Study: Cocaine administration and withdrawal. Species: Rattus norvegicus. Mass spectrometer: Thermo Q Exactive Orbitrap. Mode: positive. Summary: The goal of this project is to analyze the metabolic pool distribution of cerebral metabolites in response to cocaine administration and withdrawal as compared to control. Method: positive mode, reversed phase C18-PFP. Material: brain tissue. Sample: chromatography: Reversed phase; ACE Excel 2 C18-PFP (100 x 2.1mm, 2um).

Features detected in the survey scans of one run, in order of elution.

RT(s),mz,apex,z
163,611.2,3.1e4,-
164,644.0,1.5e5,1
164,770.0,8.7e4,1
164,895.9,7.1e4,1
164,700.0,5.3e4,-
164,526.1,4.6e4,-
164,144.3,4.0e4,-
164,802.3,4.0e4,-
164,460.8,3.6e4,-
164,932.5,3.3e4,-
164,367.4,1.3e5,-
164,243.1,8.8e4,1
164,939.7,7.0e4,-
164,722.5,7.0e4,1
164,231.2,5.6e4,-
164,384.1,4.6e4,-
164,230.3,3.8e4,-
164,232.1,3.7e4,-
164,499.9,3.3e4,-
164,368.0,1.0e5,-
164,343.4,9.2e4,-
164,345.1,6.9e4,-
164,156.2,6.9e4,-
164,744.0,4.8e4,-
164,331.0,4.7e4,-
164,466.2,4.6e4,-
164,877.9,4.5e4,-
164,839.4,4.4e4,-
164,233.0,4.0e4,-
164,352.2,3.6e4,-
164,421.7,3.6e4,-
164,995.8,3.5e4,-
164,467.2,3.4e4,-
164,805.0,3.0e4,-
165,402.7,1.3e5,-
165,347.8,9.6e4,-
165,350.9,8.8e4,-
165,155.2,4.8e4,-
165,260.0,4.4e4,-
165,368.9,4.4e4,-
165,902.0,4.3e4,-
165,852.7,3.6e4,1
165,514.2,3.4e4,-
165,346.0,3.3e4,-
165,963.4,3.2e4,-
165,724.1,3.2e4,-
165,642.6,3.1e4,-
165,947.4,5.7e4,-
165,370.0,5.3e4,-
165,940.6,4.8e4,-
165,933.0,4.3e4,-
165,943.0,3.9e4,-
165,979.2,3.8e4,-
165,381.8,3.6e4,-
165,753.6,3.4e4,-
165,755.4,3.3e4,-
165,901.5,3.3e4,-
165,728.4,3.0e4,1
166,931.3,1.2e5,-
166,576.7,4.2e4,-
166,543.3,4.0e4,-
166,711.7,3.8e4,-
166,928.9,3.4e4,-
166,735.7,3.3e4,-
166,747.9,3.2e4,-
166,835.3,3.1e4,-
166,722.0,3.0e4,-
166,865.5,7.6e4,-
166,666.1,6.2e4,-
166,693.0,5.9e4,-
166,573.4,5.7e4,-
166,662.5,5.1e4,1
166,863.5,4.3e4,-
166,690.6,4.1e4,-
166,704.0,3.0e4,-
166,905.9,3.0e4,-
166,438.1,1.1e5,1
166,815.1,7.2e4,-
166,662.2,6.3e4,-
166,661.3,5.5e4,-
166,794.6,4.9e4,-
166,504.5,4.8e4,-
166,527.1,4.6e4,-
166,407.2,4.5e4,-
166,559.9,4.5e4,-
166,895.6,4.4e4,-
166,658.5,3.6e4,-
166,893.0,3.4e4,-
166,548.5,3.1e4,-
167,618.3,1.1e5,-
167,652.3,9.6e4,1
167,660.9,8.6e4,-
167,672.7,5.4e4,-
167,678.0,4.7e4,-
167,790.0,4.4e4,-
167,697.1,4.0e4,-
167,554.4,3.3e4,-
167,681.0,3.2e4,-
167,907.7,3.0e4,-
168,660.3,1.3e5,-
168,739.5,8.4e4,-
168,644.7,3.8e4,-
168,334.2,4.9e4,-
168,473.1,4.8e4,-
168,561.6,4.7e4,-
168,396.8,4.2e4,-
168,332.1,3.7e4,-
168,238.2,1.2e5,1
168,323.2,1.1e5,1
168,733.9,6.7e4,-
168,301.3,6.3e4,-
168,622.4,6.2e4,-
168,898.2,4.3e4,-
168,240.2,4.2e4,-
168,632.4,3.5e4,-
168,841.3,3.1e4,-
169,161.0,6.9e4,-
169,630.0,5.5e4,-
169,148.2,4.9e4,-
169,619.8,1.1e5,1
169,563.7,9.6e4,1
169,178.1,9.3e4,-
169,493.5,8.2e4,-
169,652.6,8.0e4,-
169,983.4,5.7e4,-
169,714.8,5.3e4,-
169,753.0,5.2e4,-
169,321.3,5.1e4,-
169,751.1,4.9e4,-
169,714.2,3.9e4,-
169,179.3,3.7e4,-
169,830.6,3.7e4,1
169,602.0,3.6e4,-
169,824.7,3.4e4,-
169,735.2,3.3e4,-
169,763.7,3.2e4,-
169,684.8,3.1e4,-
169,429.0,3.0e4,-
170,808.1,1.1e5,-
170,985.7,1.0e5,1
170,803.5,5.7e4,-
170,982.7,4.8e4,-
170,371.3,4.1e4,-
170,257.2,4.1e4,-
170,575.3,3.8e4,-
170,848.7,3.1e4,-
170,745.2,3.1e4,-
170,850.0,3.0e4,1
170,652.2,9.9e4,-
170,536.2,9.3e4,-
170,882.1,7.0e4,1
170,980.8,6.4e4,1
170,578.7,6.3e4,-
170,693.8,6.1e4,-
170,873.2,6.0e4,-
170,394.1,5.7e4,-
170,835.6,4.5e4,-
170,787.3,4.5e4,-
170,752.1,4.5e4,-
170,869.5,4.5e4,-
170,975.0,4.4e4,-
170,531.5,4.2e4,-
170,840.3,3.9e4,-
170,593.5,3.9e4,-
170,213.0,3.7e4,-
170,870.2,3.3e4,-
170,744.6,3.2e4,-
170,819.6,3.1e4,-
170,871.1,3.0e4,-
170,727.3,1.3e5,-
170,95.6,6.0e4,-
170,908.9,5.4e4,-
170,614.8,4.9e4,-
170,897.7,4.5e4,-
170,971.9,4.1e4,-
170,665.4,4.1e4,-
170,768.7,4.0e4,-
170,989.9,3.8e4,-
170,499.4,3.7e4,-
171,486.4,1.3e5,-
171,605.4,1.3e5,1
171,454.2,9.3e4,-
171,550.4,8.2e4,1
171,733.4,6.5e4,-
171,574.4,6.2e4,-
171,987.2,5.0e4,-
171,855.9,4.7e4,-
171,716.6,4.6e4,-
171,430.3,4.2e4,-
171,440.6,4.0e4,-
171,944.4,3.6e4,-
171,786.0,3.2e4,-
171,526.9,3.1e4,-
171,491.7,1.4e5,-
171,698.3,1.1e5,-
171,149.1,9.8e4,-
171,980.5,6.9e4,-
171,897.0,6.9e4,-
171,873.9,6.3e4,-
171,868.8,4.9e4,-
